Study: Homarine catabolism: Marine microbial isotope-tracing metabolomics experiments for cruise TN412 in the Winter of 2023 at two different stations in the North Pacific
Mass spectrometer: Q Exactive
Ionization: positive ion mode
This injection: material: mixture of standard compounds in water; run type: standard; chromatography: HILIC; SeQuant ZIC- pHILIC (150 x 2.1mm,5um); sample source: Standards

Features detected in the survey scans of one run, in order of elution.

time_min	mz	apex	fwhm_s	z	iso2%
22.73	195.088	2.1e4	22	-	-
22.78	454.961	2.6e4	90	-	-
22.78	114.559	2.3e4	12	-	-
22.80	129.077	3.3e4	20	-	-
22.81	222.112	2.4e4	14	-	-
22.83	328.978	2.4e4	9	-	-
22.84	259.021	4.6e4	45	-	-
22.84	267.976	3.5e4	17	-	-
22.84	167.068	2.7e4	6	-	-
22.87	142.048	3.1e4	12	-	-
22.87	181.939	3.0e4	17	-	-
22.87	92.542	2.2e4	7	-	-
22.87	183.102	2.1e4	27	-	-
22.89	124.051	3.6e4	209	-	-
22.89	87.056	2.4e4	41	-	-
22.90	186.149	2.5e4	20	-	-
22.90	731.854	2.3e4	13	-	-
22.92	111.039	3.3e4	16	-	-
22.93	201.030	4.2e4	79	-	-
22.93	122.060	2.1e4	11	-	-
22.95	102.013	7.4e4	51	-	-
23.01	240.986	2.0e4	19	-	-
23.03	712.879	2.1e4	21	-	-
23.04	94.546	8.1e4	17	-	-
23.04	603.894	4.3e4	6	-	-
23.11	96.024	2.4e4	7	-	-
23.12	731.852	2.3e4	7	-	-
23.12	307.956	2.3e4	23	-	-
23.14	218.003	6.3e4	72	-	-
23.14	227.200	2.5e4	7	-	-
23.15	88.113	5.5e4	79	-	-
23.15	83.039	4.1e4	24	-	-
23.15	240.998	3.9e4	30	-	-
23.15	416.978	3.6e4	32	-	-
23.15	243.016	2.5e4	58	-	-
23.15	127.074	2.5e4	21	-	-
23.15	255.985	2.4e4	51	-	-
23.15	173.081	2.0e4	40	-	-
23.17	227.018	8.9e4	245	-	-
23.17	226.021	8.6e4	278	-	-
23.17	415.982	3.7e4	55	-	-
23.17	606.892	3.4e4	16	-	-
23.17	185.117	2.3e4	23	-	-
23.17	256.987	2.1e4	8	-	-
23.18	94.546	1.1e5	21	-	-
23.18	308.990	4.1e4	13	-	-
23.18	192.954	3.2e4	56	-	-
23.18	303.985	2.7e4	9	-	-
23.18	81.070	2.4e4	19	-	-
23.18	336.123	2.2e4	11	-	-
23.18	398.968	2.1e4	11	-	-
23.20	178.023	3.8e4	73	-	-
23.20	500.949	3.2e4	23	-	-
23.20	217.180	2.3e4	45	-	-
23.20	181.939	2.1e4	16	-	-
23.23	202.005	2.4e4	27	-	-
23.23	133.967	2.1e4	14	-	-
23.24	314.997	7.7e4	133	-	-
23.24	649.882	4.0e4	22	-	-
23.24	734.850	2.1e4	6	-	-
23.26	397.971	2.7e4	54	-	-
23.26	122.097	2.5e4	7	-	-
23.28	327.001	3.0e4	7	-	-
23.28	224.037	2.6e4	56	-	-
23.28	289.000	2.5e4	33	-	-
23.28	731.852	2.2e4	7	-	-
23.29	182.024	3.3e4	59	-	-
23.29	524.897	2.2e4	16	-	-
23.31	73.065	7.1e4	16	-	-
23.31	270.012	4.5e4	86	-	-
23.31	502.915	4.1e4	17	-	-
23.31	604.895	3.3e4	71	-	-
23.31	228.105	2.6e4	7	-	-
23.31	267.976	2.3e4	9	-	-
23.31	650.883	2.1e4	5	-	-
23.32	127.075	3.8e4	18	-	-
23.34	232.984	3.1e4	31	-	-
23.35	73.532	4.7e4	57	-	-
23.35	184.029	4.0e4	35	-	-
23.37	190.956	9.7e4	82	-	-
23.37	284.988	3.5e4	47	-	-
23.37	174.979	2.8e4	28	-	-
23.37	201.021	2.7e4	73	-	-
23.38	168.044	9.4e4	44	-	-
23.38	314.002	7.4e4	56	-	-
23.38	475.935	3.9e4	27	-	-
23.38	648.885	3.6e4	52	-	-
23.38	234.134	2.7e4	78	-	-
23.40	176.025	1.0e5	57	-	-
23.40	192.990	5.1e4	31	-	-
23.41	167.047	7.4e4	59	-	-
23.41	370.991	2.8e4	104	-	-
23.41	144.052	2.7e4	51	-	-
23.41	127.017	2.0e4	26	-	-
23.43	141.005	9.6e4	66	-	-
23.43	217.006	6.4e4	72	-	-
23.43	191.957	4.0e4	31	-	-
23.43	184.057	3.7e4	42	-	-
23.43	92.043	2.5e4	6	-	-
23.43	457.924	2.4e4	24	-	-
23.43	606.892	2.2e4	9	-	-
23.44	320.109	2.5e4	31	-	-
23.48	157.979	3.7e4	71	-	-
23.48	69.045	3.5e4	11	-	-
23.48	195.088	2.2e4	13	-	-
23.49	87.092	7.6e4	6	-	-
23.49	127.075	2.5e4	6	-	-
23.49	80.035	2.3e4	17	-	-
23.51	94.546	7.9e4	10	-	-
23.51	247.983	7.2e4	76	-	-
23.51	144.031	4.4e4	42	-	-
23.51	605.893	3.8e4	16	-	-
23.51	203.007	3.3e4	54	-	-
23.51	285.974	3.1e4	49	-	-
23.52	83.038	9.8e4	18	-	-
23.52	227.200	2.7e4	21	-	-
23.52	117.103	2.3e4	18	-	-
23.52	327.001	2.3e4	14	-	-
23.54	73.065	5.8e4	12	-	-
23.54	329.964	3.7e4	66	-	-
23.54	181.939	2.2e4	19	-	-
23.54	130.933	2.2e4	10	-	-
23.55	503.912	4.0e4	62	-	-
23.55	172.116	2.2e4	44	-	-
23.55	140.067	2.1e4	11	-	-
23.55	650.883	2.1e4	17	-	-
23.57	203.993	9.0e4	66	-	-
23.57	501.914	6.1e4	68	-	-
23.57	173.992	5.9e4	71	-	-
23.57	303.985	2.1e4	16	-	-
23.57	114.067	2.1e4	9	-	-
23.58	142.002	7.9e4	70	-	-
23.58	118.123	4.5e4	69	-	-
23.58	98.995	3.3e4	8	-	-
23.60	499.952	2.2e4	14	-	-
23.61	114.956	9.6e4	75	-	-
23.63	161.013	3.0e4	42	-	-
23.63	79.022	2.2e4	36	-	-
23.63	108.081	2.0e4	10	-	-
23.64	140.997	5.0e4	53	-	-
23.64	118.986	3.7e4	30	-	-
23.64	177.026	3.5e4	51	-	-
23.64	164.136	2.5e4	41	-	-
23.64	524.897	2.3e4	7	-	-
23.66	159.008	2.7e4	16	-	-
23.68	208.967	3.0e4	59	-	-
23.69	98.978	3.8e4	24	-	-
23.69	476.936	2.8e4	11	-	-
23.69	221.023	2.6e4	18	-	-
23.71	178.014	4.1e4	36	-	-
23.71	153.009	3.4e4	39	-	-
23.72	72.045	2.3e4	6	-	-
23.72	87.045	2.2e4	18	-	-
23.74	124.051	3.6e4	7	-	-
23.74	99.044	2.2e4	13	-	-
23.74	139.075	2.1e4	26	-	-
23.75	94.546	9.7e4	18	-	-
23.77	296.046	9.2e4	11	-	-
23.77	69.045	8.9e4	5	-	-
23.77	126.066	7.8e4	6	-	-
23.77	113.071	7.2e4	20	-	-
23.77	76.076	6.9e4	4	-	-
23.77	95.061	6.7e4	4	-	-
23.77	112.051	6.4e4	6	-	-
23.77	136.062	5.5e4	6	-	-
23.77	106.087	5.4e4	8	-	-
23.77	230.085	5.2e4	10	-	-
23.77	140.082	4.3e4	6	-	-
23.77	160.097	4.0e4	12	-	-
23.77	202.005	3.2e4	32	-	-
23.77	123.081	3.0e4	45	-	-
23.77	161.041	2.6e4	63	-	-
23.77	336.123	2.5e4	43	-	-
23.77	217.097	2.3e4	7	-	-
23.77	138.066	2.3e4	10	-	-
23.78	136.000	5.6e4	44	-	-
23.80	94.546	7.5e4	10	-	-
23.80	160.004	2.8e4	56	-	-
23.81	91.042	6.8e4	77	-	-
23.81	523.896	2.9e4	30	-	-
23.83	143.055	4.1e4	38	-	-
23.83	215.972	4.1e4	40	-	-
23.83	213.077	3.4e4	34	-	-
23.83	150.027	2.1e4	20	-	-
23.84	117.989	3.7e4	50	-	-
23.86	320.109	2.4e4	15	-	-
23.86	197.995	2.2e4	7	-	-
23.88	212.938	4.1e4	32	-	-
23.88	159.027	3.1e4	19	-	-
23.88	228.105	2.7e4	35	-	-
23.89	525.894	2.2e4	7	-	-
23.91	142.004	7.5e4	19	-	-
23.91	136.971	2.2e4	8	-	-
23.92	233.123	2.6e4	20	-	-
23.92	240.986	2.3e4	6	-	-
23.92	199.996	2.1e4	11	-	-
23.94	94.547	8.1e4	15	-	-
23.94	88.024	2.4e4	15	-	-
23.94	128.082	2.3e4	11	-	-
23.95	216.969	4.4e4	19	-	-
23.95	172.116	2.5e4	8	-	-
23.97	214.971	1.0e5	80	-	-
23.97	319.114	3.5e4	58	-	-
23.97	129.077	2.9e4	7	-	-
23.97	76.076	2.7e4	7	-	-
23.98	70.066	6.1e4	41	-	-
24.00	183.102	2.9e4	54	-	-
24.00	92.037	2.4e4	6	-	-
24.01	217.097	2.7e4	7	-	-
24.01	172.958	2.4e4	11	-	-
24.01	181.994	2.1e4	11	-	-
24.03	127.075	4.8e4	20	-	-
24.03	96.081	2.6e4	63	-	-
24.05	96.958	1.0e5	20	-	-
24.05	221.023	3.2e4	36	-	-
24.05	139.075	3.2e4	26	-	-
24.05	133.101	2.9e4	27	-	-
24.05	110.060	2.2e4	45	-	-
24.05	135.081	2.2e4	14	-	-
24.06	303.959	4.6e4	30	-	-
24.06	223.953	3.3e4	21	-	-
24.06	252.916	2.5e4	29	-	-
24.06	330.902	2.5e4	7	-	-
24.06	96.089	2.2e4	21	-	-
24.06	150.027	2.2e4	9	-	-
24.06	153.010	2.1e4	7	-	-
24.08	221.987	3.1e4	13	-	-
24.08	78.043	2.0e4	21	-	-
24.09	92.043	2.7e4	20	-	-
24.09	220.953	2.3e4	12	-	-
24.11	83.038	1.1e5	20	-	-
24.11	98.991	1.0e5	28	-	-
24.11	94.546	8.3e4	16	-	-
24.11	84.038	2.6e4	8	-	-
24.11	99.044	2.5e4	17	-	-
24.12	90.055	2.6e4	8	-	-
24.12	358.880	2.3e4	12	-	-
24.12	240.142	2.2e4	12	-	-
24.14	168.946	3.1e4	23	-	-
24.14	153.127	2.4e4	35	-	-
24.17	416.870	2.9e4	10	-	-
24.19	142.004	5.6e4	6	-	-
24.19	124.097	5.5e4	48	-	-
24.19	234.918	3.2e4	18	-	-
24.19	228.232	3.1e4	15	-	-
24.19	126.091	2.3e4	6	-	-
24.20	234.116	2.9e4	46	-	-
24.20	169.086	2.6e4	24	-	-
24.20	311.966	2.4e4	21	-	-
24.20	121.101	2.2e4	24	-	-
24.20	150.027	2.2e4	20	-	-
24.22	71.030	8.3e4	30	-	-
24.22	127.075	5.1e4	11	-	-
24.22	228.934	2.5e4	21	-	-
24.23	238.951	7.9e4	17	-	-
24.23	142.004	5.7e4	6	-	-
24.23	88.023	2.7e4	10	-	-
24.23	238.943	2.3e4	15	-	-
24.23	329.905	2.2e4	24	-	-
24.23	160.004	2.1e4	7	-	-
24.25	102.034	3.4e4	20	-	-
24.25	168.069	3.4e4	4	-	-
24.25	192.990	2.5e4	23	-	-
24.25	157.979	2.2e4	10	-	-
24.25	124.122	2.0e4	15	-	-
24.28	370.895	3.2e4	18	-	-
24.28	123.067	3.1e4	23	-	-
24.28	130.061	2.5e4	5	-	-
24.28	113.096	2.4e4	15	-	-
24.29	94.546	7.2e4	11	-	-
24.29	80.035	4.3e4	9	-	-
24.29	127.075	4.1e4	6	-	-
24.29	79.022	2.8e4	38	-	-
24.29	200.005	2.7e4	28	-	-
24.29	318.902	2.5e4	26	-	-
24.31	123.081	3.0e4	7	-	-
24.31	101.022	2.0e4	5	-	-
24.33	157.086	2.9e4	52	-	-
24.33	105.034	2.3e4	12	-	-
24.33	197.974	2.2e4	22	-	-
24.34	144.138	2.3e4	8	-	-
24.36	142.004	6.5e4	10	-	-
24.36	218.003	2.5e4	20	-	-
24.36	91.051	2.4e4	11	-	-
24.37	122.060	2.9e4	46	-	-
24.37	165.091	2.1e4	8	-	-
24.39	270.011	2.9e4	7	-	-
24.40	200.043	3.1e4	8	-	-
24.40	220.953	2.4e4	7	-	-
24.40	172.958	2.3e4	12	-	-
24.42	202.005	2.6e4	20	-	-
24.43	72.029	2.9e4	7	-	-
24.43	103.026	2.5e4	19	-	-
24.45	94.546	6.7e4	16	-	-
24.45	311.966	2.4e4	13	-	-
24.45	89.080	2.1e4	7	-	-
24.48	142.004	7.2e4	6	-	-
24.48	241.019	3.1e4	21	-	-
24.48	98.097	2.3e4	20	-	-
24.48	319.114	2.3e4	11	-	-
24.48	199.996	2.3e4	39	-	-
24.48	84.019	2.1e4	19	-	-
24.50	98.991	8.4e4	11	-	-
24.50	127.075	4.1e4	9	-	-
24.50	118.986	4.0e4	20	-	-
24.51	153.009	2.7e4	23	-	-
24.51	224.988	2.3e4	39	-	-
24.53	225.984	3.4e4	56	-	-
24.53	221.023	2.8e4	10	-	-
24.53	307.956	2.8e4	31	-	-
24.53	197.154	2.5e4	26	-	-
24.53	184.057	2.2e4	8	-	-
24.54	110.009	3.4e4	41	-	-
24.54	128.082	2.9e4	24	-	-
24.54	156.981	2.7e4	12	-	-
24.54	240.998	2.6e4	25	-	-
24.56	101.985	3.1e4	99	-	-
24.57	94.546	7.0e4	20	-	-
24.57	230.065	2.4e4	11	-	-
24.59	112.062	6.5e4	28	-	-
24.59	320.109	3.1e4	8	-	-
24.59	221.987	2.8e4	18	-	-
24.59	123.010	2.5e4	64	-	-
24.59	169.086	2.5e4	5	-	-
24.59	172.958	2.3e4	11	-	-
24.59	200.005	2.1e4	19	-	-
24.60	124.087	5.9e4	36	-	-
24.60	127.075	5.3e4	7	-	-
24.60	233.122	3.0e4	23	-	-
24.60	234.116	2.6e4	15	-	-
24.60	219.956	2.3e4	6	-	-
24.62	61.048	6.4e4	40	-	-
24.63	213.279	3.8e4	24	-	-
24.63	217.097	2.6e4	6	-	-
24.65	78.014	3.1e4	14	-	-
24.65	317.078	2.2e4	14	-	-
24.65	197.974	2.1e4	6	-	-
24.66	71.030	9.0e4	29	-	-
24.66	164.136	3.2e4	6	-	-
24.66	86.084	3.1e4	34	-	-
24.66	111.044	2.3e4	14	-	-
24.68	220.953	2.6e4	19	-	-
24.68	96.081	2.5e4	8	-	-
24.69	113.096	2.3e4	28	-	-
24.69	271.008	2.2e4	5	-	-
24.71	416.870	4.9e4	18	-	-
24.71	98.060	3.8e4	34	-	-
24.71	252.045	2.7e4	16	-	-
24.71	144.052	2.4e4	6	-	-
24.71	169.086	2.3e4	8	-	-
24.71	270.012	2.2e4	6	-	-
24.71	174.113	2.2e4	40	-	-
24.72	116.071	6.8e4	54	-	-
24.72	126.091	2.3e4	10	-	-
24.74	310.906	4.8e4	27	-	-
24.74	318.902	3.2e4	26	-	-
24.74	81.981	2.4e4	17	-	-
24.74	106.087	2.3e4	10	-	-
24.74	78.956	2.2e4	14	-	-
24.75	83.039	9.0e4	13	-	-
24.75	168.946	7.1e4	13	-	-
24.75	294.906	2.9e4	8	-	-
24.75	211.062	2.6e4	17	-	-
24.77	234.918	9.5e4	15	-	-
24.77	252.916	5.2e4	17	-	-
24.77	228.934	3.9e4	17	-	-
24.77	274.910	3.5e4	13	-	-
24.77	109.076	2.5e4	21	-	-
24.77	136.076	2.2e4	35	-	-
24.79	358.880	7.5e4	15	-	-
24.79	87.056	7.5e4	16	-	-
24.79	202.922	7.5e4	14	-	-
24.79	144.927	5.4e4	20	-	-
24.79	326.884	3.5e4	6	-	-
24.79	268.893	3.2e4	19	-	-
24.79	398.872	2.8e4	8	-	-
24.79	98.978	2.7e4	26	-	-
24.79	102.067	2.4e4	5	-	-
24.79	183.138	2.2e4	12	-	-
24.80	119.082	1.1e5	12	-	-
24.80	376.878	4.0e4	18	-	-
24.80	227.937	3.9e4	15	-	-
24.80	214.905	3.8e4	41	-	-
24.80	482.843	3.5e4	13	-	-
24.80	434.869	3.0e4	16	-	-
24.82	217.180	4.3e4	60	-	-
24.82	75.064	3.5e4	20	-	-
24.83	219.956	2.7e4	7	-	-
24.83	289.958	2.6e4	9	-	-
24.83	180.964	2.2e4	9	-	-
24.85	95.019	8.3e4	58	-	-
24.85	351.900	3.6e4	18	-	-
24.85	142.098	2.6e4	13	-	-
24.85	293.909	2.3e4	15	-	-
24.86	122.072	5.3e4	30	-	-
24.86	245.935	5.2e4	31	-	-
24.86	126.103	4.8e4	15	-	-
24.86	217.097	2.8e4	12	-	-
24.86	303.959	2.2e4	8	-	-
24.88	142.004	9.3e4	21	-	-
24.88	76.040	6.7e4	31	-	-
24.88	92.043	3.5e4	16	-	-
24.89	127.075	5.8e4	7	-	-
24.89	111.039	3.9e4	28	-	-
24.89	319.114	2.4e4	12	-	-
24.91	181.994	2.5e4	47	-	-
24.91	60.082	2.1e4	9	-	-
24.92	111.092	8.6e4	18	-	-
24.92	97.077	7.2e4	15	-	-
24.92	111.056	5.3e4	54	-	-
24.92	117.989	2.7e4	5	-	-
24.92	115.050	2.5e4	5	-	-
24.92	190.956	2.1e4	8	-	-
